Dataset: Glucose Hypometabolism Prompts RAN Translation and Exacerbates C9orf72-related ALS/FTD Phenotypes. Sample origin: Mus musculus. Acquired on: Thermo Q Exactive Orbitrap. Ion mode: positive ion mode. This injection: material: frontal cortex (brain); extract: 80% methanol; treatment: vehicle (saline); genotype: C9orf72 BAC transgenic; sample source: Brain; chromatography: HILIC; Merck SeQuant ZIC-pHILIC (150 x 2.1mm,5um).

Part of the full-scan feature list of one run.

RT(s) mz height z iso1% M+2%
168 314.231 2.8e4 - - -
168 182.081 2.4e4 - - -
170 336.288 1.1e5 - - -
170 234.221 7.4e4 - - -
170 272.294 4.7e4 - - -
170 316.195 4.4e4 - - -
170 173.128 4.0e4 - - -
170 186.221 3.7e4 - - -
170 320.257 3.6e4 - - -
170 127.050 3.5e4 - - -
170 187.180 2.4e4 - - -
170 131.117 2.3e4 - - -
171 227.174 1.4e5 - - -
171 183.076 1.2e5 - - -
171 168.101 4.6e4 - - -
171 296.134 3.9e4 - - -
171 212.200 3.2e4 - - -
171 358.257 3.0e4 - - -
171 286.236 2.4e4 - - -
172 278.247 3.0e5 1 17 -
172 305.152 2.5e5 - - -
172 287.232 1.9e5 - - -
172 302.242 1.8e5 - - -
172 134.081 1.7e5 - - -
172 404.190 1.6e5 - - -
172 376.188 1.5e5 - - -
172 279.136 1.2e5 - - -
172 266.173 1.2e5 - - -
172 110.060 1.1e5 - - -
172 322.273 9.0e4 - - -
172 279.169 8.8e4 - - -
172 337.236 8.8e4 - - -
172 280.138 7.8e4 - - -
172 198.184 7.6e4 - - -
172 532.311 7.2e4 - - -
172 142.086 6.9e4 - - -
172 317.188 6.7e4 - - -
172 149.074 6.4e4 - - -
172 232.205 6.3e4 - - -
172 288.216 6.2e4 - - -
